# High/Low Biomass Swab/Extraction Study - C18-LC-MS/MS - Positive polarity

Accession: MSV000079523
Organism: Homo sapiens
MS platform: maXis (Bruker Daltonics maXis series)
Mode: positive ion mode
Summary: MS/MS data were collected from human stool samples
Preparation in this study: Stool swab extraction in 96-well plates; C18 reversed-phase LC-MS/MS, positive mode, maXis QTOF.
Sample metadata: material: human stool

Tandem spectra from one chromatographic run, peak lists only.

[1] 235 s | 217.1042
strong (>30%): 83.084 85.099 97.104 97.990 105.033 131.978 160.056 166.945 170.024 195.046 196.052 196.071 207.092 217.102
medium (5-30%): 95.085 125.099 129.079 142.121 145.016 179.005 183.099 184.069 189.079 199.127 201.158 213.989 214.088 215.023

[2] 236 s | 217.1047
strong (>30%): 89.998 105.033 153.995 164.025 166.058 195.082 198.077 204.053 207.058 217.108
medium (5-30%): 106.037 108.088 133.017 139.073 145.045 151.112 152.113 157.080 160.989 171.076 176.079 181.124 183.137 185.098 186.092 195.048 199.083 215.079

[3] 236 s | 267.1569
strong (>30%): 186.111 258.140 267.158
medium (5-30%): 93.070 95.083 101.060 109.101 111.081 113.068 114.095 117.090 121.102 162.136 178.998 179.064 181.121 181.196 192.104 200.052 205.117 206.120 207.061 233.078 233.157 243.099 246.060 246.100 265.137

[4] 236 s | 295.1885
strong (>30%): 97.097 109.099 135.118 156.082 160.996 161.089 171.112 175.117 176.089 179.006 185.082 188.058 191.105 201.130 209.121 217.013 229.109 240.179 241.147 249.049 251.009 259.211 264.115 272.163 275.103 277.214 279.154 279.197

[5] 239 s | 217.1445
strong (>30%): 101.064 105.032 135.121 153.128 195.050 217.141
medium (5-30%): 95.089 100.115 121.104 125.983 130.082 131.072 133.060 143.102 145.009 145.097 151.110 160.991 171.136 174.988 181.116 182.110 185.098 189.117 194.090 197.079 199.060 215.096

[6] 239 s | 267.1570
strong (>30%): 267.158
medium (5-30%): 97.966 102.090 111.076 125.045 133.065 139.031 172.099 178.097 186.105 187.059 188.023 191.064 195.005 206.109 209.080 213.045 213.978 225.118 225.148 228.165 245.097 249.053 249.150 249.185 258.108 263.970 264.054

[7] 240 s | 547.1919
strong (>30%): 337.105
medium (5-30%): 145.059 205.123 210.087 219.101 233.077 245.122 261.103 265.137 335.214 338.106 346.683 349.142 350.243 366.155 374.111 379.185 395.481 407.138 407.186 429.151 430.829 465.530 471.132 490.694 518.996 539.735 545.282

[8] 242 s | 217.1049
strong (>30%): 97.067 105.037 109.105 119.960 131.969 135.115 143.045 157.052 160.993 162.108 166.994 167.035 176.097 177.967 178.998 181.090 183.158 185.049 193.028 194.944 196.079 196.123 197.015 199.136 204.053 209.088 215.023 217.103

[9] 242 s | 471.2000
strong (>30%): 233.081 261.110
medium (5-30%): 133.089 141.089 151.127 217.043 231.959 234.074 245.129 262.108 277.148 296.161 303.674 308.767 330.146 353.203 355.224 369.690 391.155 392.041 403.280 428.163 435.090 453.199 454.249 454.291 456.192 469.199

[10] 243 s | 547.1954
strong (>30%): 233.081 337.104
medium (5-30%): 135.116 165.126 231.054 276.182 307.044 314.865 317.166 336.257 337.153 338.104 362.163 365.143 374.111 399.178 399.675 417.099 440.175 447.982 485.296 509.321 514.097 522.680 529.258 531.290 545.073 545.626

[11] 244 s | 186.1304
strong (>30%): 145.104 163.114 181.126 186.130
medium (5-30%): 95.083 97.913 99.060 103.059 105.947 109.065 122.075 123.117 125.983 127.036 127.095 128.096 135.008 135.081 144.000 146.105 147.073 163.000 164.118 165.086 169.128 177.077 178.058 180.024

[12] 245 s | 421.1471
strong (>30%): 421.145
medium (5-30%): 87.041 107.086 124.040 133.030 153.054 159.117 163.077 180.178 180.989 199.102 216.051 220.067 250.093 261.115 277.211 283.175 293.190 321.077 335.099 337.111 337.195 361.105 381.119 387.092 402.079 413.772 419.235

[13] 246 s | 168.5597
strong (>30%): 105.033 166.056
medium (5-30%): 106.039 106.882 109.062 112.017 112.990 117.021 123.117 125.065 126.989 127.090 128.018 131.002 133.012 141.100 146.033 148.046 149.939 149.973 151.024 156.062 157.050 159.019 164.032 165.040 167.041

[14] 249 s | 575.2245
strong (>30%): 337.105
medium (5-30%): 261.110 262.109 335.225 337.150 338.106 365.134
weak (<5%): 138.037 211.067 307.154 335.182 340.063 351.214

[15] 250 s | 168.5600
strong (>30%): 105.035 157.051 166.056
medium (5-30%): 82.020 97.994 105.963 106.039 107.038 107.929 110.077 112.992 113.989 115.006 121.097 130.979 141.123 146.057 149.966 151.947 155.990 158.063 160.991 167.025

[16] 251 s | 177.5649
strong (>30%): 105.037 110.046 115.006 134.064 136.075 142.093 154.094 160.995 162.955 162.993 166.060 166.987 169.028 169.801 174.043
medium (5-30%): 84.086 164.858

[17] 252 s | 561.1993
strong (>30%): 261.111 323.081 515.197
medium (5-30%): 124.082 160.990 179.003 197.009 204.056 207.144 209.132 258.133 275.090 295.078 296.095 314.122 321.161 324.184 333.115 339.133 341.087 342.088 351.129 381.286 436.107 443.185 515.252 546.249 559.224

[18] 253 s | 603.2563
strong (>30%): 365.135
medium (5-30%): 79.055 121.100 131.102 134.092 190.073 227.107 261.109 262.112 263.311 267.038 267.126 271.088 276.160 287.143 291.855 307.138 307.696 321.223 337.100 360.704 366.140 382.222 475.189 551.288 558.980 581.219 601.354

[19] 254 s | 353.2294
strong (>30%): 353.232
medium (5-30%): 114.086 351.217
weak (<5%): 86.086 97.061 111.047 117.090 120.080 126.097 141.052 149.059 151.098 170.092 177.139 181.127 189.128 194.123 236.169 257.093 273.141 287.120 295.048 302.186 303.670 318.123 331.052 335.237 347.139

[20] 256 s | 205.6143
strong (>30%): 185.101 194.106 203.112
medium (5-30%): 96.961 105.038 110.104 111.001 116.045 118.043 121.060 123.039 126.055 130.061 130.093 137.055 139.011 144.060 145.097 151.019 155.068 158.023 162.101 163.108 167.092 176.098 177.098 196.092 204.056

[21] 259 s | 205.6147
strong (>30%): 138.129 194.109 203.109
medium (5-30%): 83.091 105.030 110.978 111.124 120.050 125.059 139.069 143.058 151.068 155.073 165.141 167.088 171.032 175.088 176.096 183.149 184.074 185.101 185.136 187.029 187.124 194.049 194.162 195.051 202.099

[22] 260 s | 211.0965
strong (>30%): 105.033 135.115 149.061 150.064 193.082
medium (5-30%): 85.064 91.050 97.099 106.037 111.052 113.059 114.087 117.071 121.103 133.088 137.053 149.142 151.079 159.002 159.115 167.097 169.020 177.001 178.095 195.134 199.100 201.095 209.100

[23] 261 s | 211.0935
strong (>30%): 105.035 149.061
medium (5-30%): 84.958 95.052 97.990 99.020 117.006 123.116 125.101 125.992 135.970 148.143 149.146 151.115 157.030 159.105 162.095 166.009 169.075 179.049 180.088 188.025 191.055 193.072 193.127 193.993 194.078 195.139

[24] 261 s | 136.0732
strong (>30%): 136.074
medium (5-30%): 116.030 117.946 133.060

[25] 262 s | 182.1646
strong (>30%): 95.973 97.969 97.992 125.057 137.095 138.121 141.957 143.019 150.063 151.071 153.101 157.994 158.016 159.970 160.079 161.082 163.145 165.141 167.071 168.075 172.092 182.164
medium (5-30%): 77.884 130.043 141.052 142.962 165.073 165.096

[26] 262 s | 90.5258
strong (>30%): 79.018 87.006 88.022

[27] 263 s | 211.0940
strong (>30%): 105.033 149.060
medium (5-30%): 81.068 106.039 107.088 108.042 116.000 129.052 130.084 135.121 139.005 150.065 153.098 155.034 164.063 167.143 168.072 169.076 175.110 177.128 178.121 193.077 195.075 195.124 199.068 201.101 205.131 207.018

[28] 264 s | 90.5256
strong (>30%): 77.994 79.019 80.991 88.025

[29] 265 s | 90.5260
strong (>30%): 79.016 88.024
medium (5-30%): 87.002

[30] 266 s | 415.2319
strong (>30%): 125.094 171.102 189.112 415.228
medium (5-30%): 143.831 149.059 163.076 167.071 170.112 175.114 185.087 202.107 213.975 221.959 227.129 235.134 243.090 255.123 309.036 313.206 320.119 326.047 350.309 359.900 361.203 379.246 397.216 399.246

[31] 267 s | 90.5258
strong (>30%): 88.024
medium (5-30%): 79.018 87.919 88.526 90.525
weak (<5%): 79.157 79.426 88.200

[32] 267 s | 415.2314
strong (>30%): 125.095 171.099 415.235
medium (5-30%): 98.108 107.090 111.043 141.089 151.110 162.113 183.134 189.109 192.065 207.101 224.084 228.135 240.139 245.041 273.105 296.195 320.240 324.194 334.251 345.116 371.228 387.202 395.186 398.233 413.180

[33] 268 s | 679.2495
strong (>30%): 337.103 365.136
medium (5-30%): 89.063 131.088 145.107 177.101 199.069 255.092 271.147 291.166 303.120 335.216 338.105 339.103 346.125 351.210 364.832 365.205 366.139 367.134 370.141 429.204 441.187 447.233 471.182 520.872 638.335 676.404

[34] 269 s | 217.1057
strong (>30%): 105.033 217.103
medium (5-30%): 85.067 117.935 133.922 133.995 137.969 158.055 158.085 169.985 170.130 172.943 178.997 182.132 185.044 191.066 192.046 194.076 194.096 195.044 196.090 197.009 198.956 200.153 202.005 205.795 207.078 211.204

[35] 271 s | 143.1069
strong (>30%): 97.065 143.109
medium (5-30%): 84.958 91.037 105.032 113.962 118.961 120.986 121.071 125.099 125.986 127.973 134.011
weak (<5%): 90.993

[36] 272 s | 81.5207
strong (>30%): 79.019

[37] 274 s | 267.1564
strong (>30%): 209.114 251.166 267.156
medium (5-30%): 87.041 101.058 105.031 109.066 111.039 112.049 113.133 116.109 123.081 139.113 144.074 165.099 170.086 172.091 180.990 187.117 191.099 211.070 221.171 226.002 233.163 247.102 257.131 258.932 260.150

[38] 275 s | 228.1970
strong (>30%): 99.079 105.032 107.088 108.960 109.105 113.093 114.093 127.113 140.114 149.060 165.121 173.134 175.147 179.094 185.109 192.151 193.156 203.118 205.111 206.986 209.150 211.133 217.089
medium (5-30%): 97.988 99.043 115.006 139.019 216.059

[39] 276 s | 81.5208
strong (>30%): 79.018

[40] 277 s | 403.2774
strong (>30%): 226.215
medium (5-30%): 95.048 105.030 114.076 121.099 149.059 163.079 164.086 167.105 177.088 179.110 195.125 227.213 233.074 234.077 270.244 273.039 273.184 297.078 310.211 317.003 341.094 343.131 354.677 365.257 367.163 375.654 401.210

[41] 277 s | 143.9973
strong (>30%): 84.959 97.990 121.970 122.020
medium (5-30%): 104.008 125.981 127.930
weak (<5%): 124.031

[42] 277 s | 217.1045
strong (>30%): 105.032 217.106
medium (5-30%): 95.050 95.083 113.964 120.868 127.975 140.998 147.053 153.096 158.081 159.012 160.986 170.058 173.063 174.996 183.096 189.038 194.076 195.044 197.107 198.130 199.130 204.050 206.115 207.126 213.097 215.030

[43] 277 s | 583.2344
strong (>30%): 523.217 581.363 583.230
medium (5-30%): 131.086 201.126 223.062 254.019 256.940 257.083 267.160 282.115 325.165 337.109 338.107 341.167 352.219 371.170 397.202 425.222 427.978 428.179 433.134 439.197 442.959 452.272 530.279 563.496 567.093

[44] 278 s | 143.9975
strong (>30%): 84.959 103.955 104.004 121.964 122.017 125.975 127.039 127.115
medium (5-30%): 124.087

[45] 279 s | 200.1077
strong (>30%): 200.106
medium (5-30%): 80.026 82.071 89.061 106.064 133.049 142.971 144.077 146.059 155.102 155.150 157.010 160.072 163.152 176.953 177.048 177.981 179.027 181.158 183.139 187.113 196.081
weak (<5%): 104.965 108.049 176.121 176.982

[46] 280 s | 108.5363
strong (>30%): 86.998 96.007 97.030 100.034

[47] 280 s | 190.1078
strong (>30%): 87.044 139.982 140.079 167.977 190.104
medium (5-30%): 90.898 98.955 105.031 108.941 119.056 130.084 131.975 133.097 137.897 138.987 144.954 148.092 156.092 166.017 168.945 170.115 180.093
weak (<5%): 171.151

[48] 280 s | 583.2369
strong (>30%): 117.069 172.105 238.970 267.153 337.104 373.177 403.171 463.194 564.318 583.232
medium (5-30%): 91.054 127.075 150.102 197.224 217.040 261.146 284.099 285.095 289.906 313.945 331.129 344.160 351.218 358.160 378.132 433.714 437.362 505.246

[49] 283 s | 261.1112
strong (>30%): 261.113
medium (5-30%): 82.067 109.099 119.071 136.054 143.996 150.014 150.980 162.007 167.110 174.056 175.146 177.009 184.179 189.123 199.108 208.204 220.070 221.038 226.113 227.164 236.967 240.084 241.024 242.143 243.128 247.031 249.079

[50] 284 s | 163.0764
strong (>30%): 84.956 105.034 132.053 144.003 147.034 149.978 151.071 159.968 163.079
medium (5-30%): 140.984

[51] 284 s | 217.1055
strong (>30%): 160.988 217.107
medium (5-30%): 97.992 105.034 106.037 111.081 117.107 134.041 135.966 141.000 147.116 157.122 162.007 175.091 179.001 180.149 183.010 184.088 186.011 187.034 195.047 196.092 204.056 205.026 205.100 208.103 209.065 215.026
